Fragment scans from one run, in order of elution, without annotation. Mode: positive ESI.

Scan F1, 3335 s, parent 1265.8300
287.2733	141
308.8116	79
310.2772	95
354.7855	168
498.7465	73
611.2979	234
616.1459	78
645.6998	171
659.9254	80
666.6639	124
669.6636	84
683.8579	181
812.0746	179
814.8475	109
884.8854	208
937.7269	83
941.9241	227
993.8418	88
1007.0730	255
1032.3372	84
1080.3595	163
1111.2487	149
1123.2535	130
1128.9965	92
1154.5063	126
1165.1133	236
1189.2021	76
1194.3625	177
1203.3586	162
1208.7666	307
1223.6986	122
1234.2339	191
1241.7310	298
1247.2839	153
1248.3400	1000
1249.2460	297

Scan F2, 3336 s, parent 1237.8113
433.3605	206
608.6723	109
622.8433	160
689.7864	292
718.5197	107
773.8873	288
774.6761	691
783.9412	185
811.8447	843
813.0259	197
829.8224	249
830.7560	389
832.8730	127
859.0845	178
883.5603	313
884.1936	298
885.8348	343
886.9468	407
916.0833	155
940.0309	529
941.1454	177
942.1204	246
942.9836	424
947.0526	132
995.8209	160
996.9100	944
1053.0850	1000
1082.2599	144
1086.3014	127
1108.8907	132
1126.4072	157
1178.1611	245
1190.5815	472
1204.4941	141
1220.2651	636
1221.4172	138

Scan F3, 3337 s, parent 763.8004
184.0732	1000
185.0770	121
382.4041	623

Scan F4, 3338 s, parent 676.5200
100.0465	43
106.9135	51
123.1166	54
176.0704	44
184.0735	89
202.8102	43
220.2151	65
239.8309	45
240.8448	44
267.2883	70
281.0591	44
290.1249	57
311.2577	589
312.2615	1000
313.2640	610
365.2654	103
365.9423	43
366.2695	87
418.9751	42
564.3410	69
618.7267	44
620.3980	92

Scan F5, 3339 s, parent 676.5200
311.3456	123
312.3639	203
313.3461	138
364.3764	613
365.3754	1000
366.3574	572
391.4002	49
392.3835	30
620.5674	48
657.7309	75
658.7231	385

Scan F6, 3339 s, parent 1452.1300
716.7784	84
717.9575	129
718.7845	1000
719.7405	43
732.8157	123
734.7379	747
735.7764	120
748.7594	167
901.9561	40
917.8284	96
1393.5422	44

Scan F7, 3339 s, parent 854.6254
246.1560	44
276.1444	112
294.1903	218
543.6433	46
561.0612	46
561.6961	1000
614.5641	75
702.7201	247
756.7062	81
836.8281	785

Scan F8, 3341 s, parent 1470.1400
734.8182	852
735.7896	1000
736.7772	197
748.8228	130
749.8375	160
750.8035	35
917.8795	49
918.9043	70
1410.5461	48

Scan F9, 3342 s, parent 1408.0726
493.5146	41
520.8042	50
591.8292	89
656.9735	50
672.9675	37
674.1641	41
674.8437	121
699.0045	39
702.5801	37
705.0116	69
718.0355	36
725.4974	38
734.8586	1000
735.8638	496
745.3599	105
773.5050	42
805.8121	90
810.7725	612
846.8561	58
877.8088	43
894.5551	44
899.9423	63
952.7871	59
989.6536	38
1015.7947	100
1020.0940	57
1092.7838	67
1099.0369	83
1125.4655	42
1140.2574	110
1264.3936	621
1287.0515	69
1330.4935	101
1335.0649	83
1380.5093	72
1392.8035	83

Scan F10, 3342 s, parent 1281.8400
398.2509	144
437.1674	165
466.7650	129
488.8123	142
543.1835	160
546.7661	301
586.2043	175
627.2280	133
637.9999	152
642.7197	203
647.4446	151
653.8943	131
717.8485	353
744.8104	1000
753.2970	141
783.5039	176
811.0985	286
812.8832	250
827.9723	155
843.3875	344
888.4229	201
892.5380	294
917.6151	146
940.2773	201
948.4689	173
967.5225	183
990.0098	331
991.1316	270
1082.2930	297
1085.5211	402
1111.0383	370
1126.9125	130
1245.8561	443
1252.0815	571
1264.0602	332
1275.1385	130

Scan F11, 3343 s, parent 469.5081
99.1179	506
115.9454	428
175.1082	504
208.1882	567
238.1232	454
259.8867	561
342.2882	592
451.4743	1000
463.7542	606

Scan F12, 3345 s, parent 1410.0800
376.7083	165
449.0609	151
498.3616	205
556.7881	296
598.2291	150
626.9493	268
638.3138	230
662.2547	202
692.3280	469
692.9565	846
693.7690	417
716.9487	193
718.8081	821
734.8242	896
735.7947	625
736.7994	947
738.6492	170
758.7192	257
772.7449	158
811.1394	875
811.9418	221
858.8435	1000
859.8098	433
911.8850	132
919.4104	137
937.6045	187
1073.4182	134
1106.3400	318
1175.1887	155
1251.1664	165
1271.5001	133
1343.1707	445
1351.4573	295
1358.2695	185
1389.2504	142
1393.1094	199

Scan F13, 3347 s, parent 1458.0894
382.7529	46
549.4584	42
575.6989	139
601.8054	52
716.7806	237
718.8678	49
719.8444	136
720.8857	303
722.0792	115
722.7228	119
723.9290	83
734.7415	1000
735.9793	191
736.8491	213
737.9418	121
740.9351	153
742.8243	263
745.3173	120
750.0708	40
760.8623	41
784.9078	304
843.9283	50
900.0015	62
918.9128	52
1035.9141	59
1060.9474	43
1200.1864	47
1234.4365	47
1236.4913	65
1300.1693	95
1366.9011	81
1400.4908	71
1426.2207	53
1431.4191	37
1440.4258	65
1447.8406	131

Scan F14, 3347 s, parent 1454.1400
718.7767	856
719.7711	1000
720.7492	242
732.8029	103
733.8110	133
734.7794	535
735.7626	633
736.7921	148
748.7933	96
749.7898	126
750.7871	31
902.8910	34
917.8057	70
918.8817	104
919.9479	31
1394.3689	65
1395.3253	48

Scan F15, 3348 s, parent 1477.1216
718.7880	299
719.7797	54
732.9122	38
734.1423	34
734.7966	788
735.7830	333
736.6993	77
742.7593	302
743.8482	427
744.8006	1000
745.7573	39
748.7877	151
749.8423	39
756.8336	47
757.8104	47
758.7942	150
759.7848	39
760.7893	180
774.8972	38
917.8119	105
918.8967	39
944.0178	36
1418.6548	32
1419.4434	64

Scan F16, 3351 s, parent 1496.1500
734.8402	784
735.8223	853
736.8029	164
748.8311	114
749.8223	135
750.7895	32
760.8297	806
761.8028	1000
762.7761	186
774.8269	122
775.8452	151
776.8463	31
917.8879	36
918.9172	57
943.8513	44
944.9192	60
1436.5455	84

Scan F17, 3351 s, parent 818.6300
184.1893	69
631.8311	118
632.8092	171
633.7940	1000
760.8967	85
800.7570	49

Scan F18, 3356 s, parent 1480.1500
718.8053	939
719.7985	1000
720.8276	196
732.7860	93
733.8289	110
734.8013	92
735.8210	72
744.8097	103
745.8184	118
746.8392	37
760.8044	580
761.8175	714
762.7703	143
774.8284	115
775.8282	143
901.8961	31
902.9180	43
943.9050	86
944.9259	98
945.9583	31
1420.4385	91
1421.5333	53

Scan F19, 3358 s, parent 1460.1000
474.1951	38
488.6896	34
564.9822	38
603.6756	34
716.7244	92
718.8102	252
732.8354	181
734.8740	50
743.0493	86
743.8746	88
744.8146	57
756.9117	133
758.8468	60
760.8240	1000
762.9583	74
785.6317	33
803.9553	82
815.9417	77
829.1229	34
842.9993	32
882.9032	112
1006.9906	35
1020.0729	51
1035.0645	34
1042.7238	33
1132.9996	34
1207.8253	33
1253.3577	46
1283.6818	32
1309.8732	49
1316.8601	68
1332.0330	33
1399.5073	35
1401.4860	111
1442.0450	39

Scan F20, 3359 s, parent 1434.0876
110.9284	62
172.9715	65
184.0734	1000
233.9803	60
308.0672	124
327.0710	57
379.2520	74
455.2844	67
486.3576	69
514.2703	69
514.3608	80
515.0442	58
520.1271	58
613.2031	67
721.8837	69
800.3874	61
865.4716	60
1075.5167	55
1234.0579	76
1268.2825	208
1269.3568	78
1296.9585	103
1343.4946	77

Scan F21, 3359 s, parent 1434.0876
276.1420	36
461.0182	42
553.9873	64
659.1064	42
706.8917	77
716.9363	62
717.9902	144
718.9070	1000
720.0589	123
732.7909	124
735.0095	65
735.8658	105
736.9225	42
760.8997	168
761.9346	128
762.8754	225
799.9904	87
859.0249	264
859.9636	124
876.8651	39
885.0177	50
885.8601	177
1029.6677	37
1163.7102	59
1275.8358	38
1313.9156	46
1377.5260	35
1391.0023	31
1426.0171	141

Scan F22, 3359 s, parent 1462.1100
92.1006	42
104.1069	163
110.0803	41
154.0684	44
184.0733	1000
286.2500	46
306.2379	47
308.0655	471
711.5591	45
880.2590	50
927.0870	49
1160.9882	62
1193.9126	70
1250.3016	47
1250.5636	51
1260.4377	48
1262.5969	49
1264.2794	70
1268.3373	138
1296.9952	81
1310.4520	73

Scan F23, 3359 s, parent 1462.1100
308.2069	93
717.9731	37
718.8774	370
719.9783	37
733.6550	30
742.8295	36
744.9137	386
745.8439	79
758.9530	31
759.9470	33
760.8728	134
761.8531	303
762.8424	101
884.8325	1000
885.8815	820
901.9840	72
1390.4597	42

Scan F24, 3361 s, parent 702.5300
293.3019	35
311.2578	671
312.2616	1000
313.2645	502
390.2794	97
391.2806	195
392.2820	113

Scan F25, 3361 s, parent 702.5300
311.3269	137
312.3688	150
313.3006	70
390.3840	563
391.4110	1000
392.4042	585
393.2084	36
683.7402	88
684.7252	359

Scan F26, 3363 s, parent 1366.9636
184.0734	1000
260.0475	77
337.6574	68
357.8050	54
422.8563	85
595.2193	73
675.7036	96
759.0359	78
770.8363	81
955.6487	60
955.7054	60
1033.3964	61
1150.5284	63
1173.9338	75
1247.0369	96
1260.7733	119
1297.7295	199
1298.8243	193
1300.7716	80
1356.2574	60

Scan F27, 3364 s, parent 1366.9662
268.1830	234
350.9473	180
388.8228	274
483.1554	172
507.9595	184
513.6830	244
526.8339	565
543.9496	280
569.3862	235
571.5618	220
594.3010	338
662.6123	215
663.3872	233
723.6064	286
761.2135	912
805.9777	365
807.8699	379
810.8695	1000
811.8879	454
821.8640	172
949.1462	177
957.1685	171
1000.8273	212
1004.0496	478
1010.9199	409
1070.6478	194
1156.3734	197
1166.5043	349
1167.4434	180
1176.6331	294
1181.7319	181
1207.5646	478
1232.1302	179
1276.9340	239
1328.1282	203
1355.8478	598

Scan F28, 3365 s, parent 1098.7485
297.3193	33
594.8185	133
612.7759	1000
773.6494	32
774.8600	242
936.8853	343
1081.1421	44

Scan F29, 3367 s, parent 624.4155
171.2240	34
255.2780	78
269.2633	99
283.3436	31
369.3197	75
372.7284	58
436.6739	87
512.5317	59
534.6800	33
538.7426	105
546.8493	31
563.8076	66
564.9126	133
565.6393	63
566.6848	73
568.5587	583
576.8483	54
578.8949	46
580.7753	52
582.9239	79
589.8458	85
595.9787	38
596.5992	32
599.0244	42
606.7175	1000
607.6622	168

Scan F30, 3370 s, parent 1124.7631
244.2390	119
277.8114	126
422.9274	198
526.8641	157
551.7867	118
563.3578	164
564.9475	462
568.5092	264
587.2045	124
590.7434	174
611.8892	117
639.0830	1000
698.1572	204
734.8016	208
738.4834	167
764.8369	289
785.9276	177
788.4725	123
800.9393	156
801.6224	246
817.3370	231
843.8059	169
867.6407	185
868.4036	129
869.3507	331
892.6503	293
924.9121	116
936.3752	141
963.0002	490
997.3071	137
1000.0520	140
1021.5765	132
1033.3618	231
1062.9760	480
1086.2891	340
1107.1450	836

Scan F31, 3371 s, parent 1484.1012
295.2393	87
384.8284	62
504.9557	65
513.5812	50
583.1564	61
598.9787	73
628.8046	72
629.9536	87
718.8359	110
726.8289	159
744.8595	166
756.9828	84
758.6882	66
760.9214	198
761.9124	1000
762.9147	432
784.9423	83
785.7184	127
787.0107	116
884.9296	118
885.9454	193
896.3662	77
910.4323	73
1144.8151	65
1218.1915	63
1237.3003	298
1297.1818	95
1312.4712	55
1327.0480	60
1345.0667	57
1373.5389	56
1425.4181	62
1431.4111	72
1460.1844	59
1467.5687	64
1481.9092	276

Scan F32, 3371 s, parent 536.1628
149.0452	546
167.0557	207
221.0846	106
223.0639	93
225.0432	62
239.0952	65
281.0516	535
284.3319	30
299.0622	1000
310.3110	45
326.9660	40
340.3218	183
341.0185	64
344.9770	309
355.0703	30
359.0293	161
415.0372	298

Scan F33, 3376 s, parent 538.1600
149.0449	570
150.0439	74
151.0415	193
167.0555	223
169.0526	46
184.0732	108
221.0842	96
223.0652	104
225.0581	59
239.0958	73
281.0513	460
282.0513	220
283.0483	533
299.0618	810
300.0623	368
301.0589	1000
340.3216	33
341.0172	31
341.3249	63
343.0161	89
344.9755	44
345.9787	37
346.9740	190
359.0290	83
360.0276	52
361.0257	188
415.0360	138
416.0371	133
417.0349	940
505.1054	233
520.5027	63

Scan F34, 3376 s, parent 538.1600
281.2057	57
282.2333	36
283.1977	80
505.3145	277
519.7603	31
521.2447	1000

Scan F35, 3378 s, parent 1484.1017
551.7805	78
600.8000	43
628.0707	81
721.8417	49
722.8896	44
724.1759	34
724.9474	103
726.1423	37
735.9791	55
748.8287	65
760.8453	1000
761.7885	126
762.8155	77
763.9159	61
764.9033	40
768.7913	42
782.8179	140
783.8734	326
784.7754	40
791.9326	35
808.8231	43
830.9359	39
1086.1184	48
1202.9908	32
1315.3009	38
1344.1449	74
1410.8062	47

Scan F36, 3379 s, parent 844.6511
184.0390	164
657.7423	135
658.8929	186
659.7883	1000
784.8585	50
785.8591	48
786.8466	231
826.9762	271

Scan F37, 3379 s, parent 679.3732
184.2157	33
322.1760	286
537.7542	37
622.6138	53
623.6655	173
660.7673	124
662.3544	1000

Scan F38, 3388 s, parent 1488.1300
308.1972	264
508.9849	35
515.5884	38
620.7482	35
628.7444	38
698.7156	32
718.7524	71
720.5939	35
728.8348	66
734.0034	46
735.9136	67
744.8995	147
760.9537	61
770.9720	47
786.9137	609
787.8735	701
788.8301	330
794.8539	33
848.7153	94
869.0347	42
884.8145	1000
885.8828	934
910.9647	996
911.9854	607
944.9266	129
1020.0105	100
1050.3699	53
1144.7386	31
1155.9011	51
1262.4722	138
1353.2454	35
1355.3387	53
1402.7526	42
1449.4093	48
1465.6472	33
1470.6158	163

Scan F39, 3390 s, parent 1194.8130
563.3912	125
619.5002	206
675.5657	495
727.6658	31
729.3442	698
731.6216	662
783.6649	39
785.3438	1000
786.2903	66
787.7667	184
839.7783	47
841.0037	330
841.6295	711
842.6394	39
843.8258	106
896.5151	135
897.6462	560
898.6805	31
899.8431	102
953.4995	194

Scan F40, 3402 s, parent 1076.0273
390.4586	681
446.5289	421
466.2905	226
480.5148	219
498.6532	624
499.5379	276
516.2479	300
518.5020	329
538.8560	685
559.9197	385
565.3102	262
614.8271	258
636.6508	270
679.8224	292
741.6497	255
748.7281	223
761.0134	330
761.9185	580
762.8914	242
763.5625	362
806.7975	693
824.0460	322
863.6711	318
873.0854	389
876.1855	623
894.4958	298
908.0481	252
964.0648	432
966.4846	374
1001.9695	271
1014.8417	264
1015.7506	396
1017.1802	510
1044.0698	244
1055.7979	1000
1058.1298	644

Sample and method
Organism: Homo sapiens
MS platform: LTQ Orbitrap Velos
Preparation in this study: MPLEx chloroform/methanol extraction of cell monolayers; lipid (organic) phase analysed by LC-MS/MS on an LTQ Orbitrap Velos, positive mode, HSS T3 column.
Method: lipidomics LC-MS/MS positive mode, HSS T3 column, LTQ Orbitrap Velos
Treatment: icMERS-CoV infection
Time: 12 h
Material: primary human airway epithelial cells
Dataset: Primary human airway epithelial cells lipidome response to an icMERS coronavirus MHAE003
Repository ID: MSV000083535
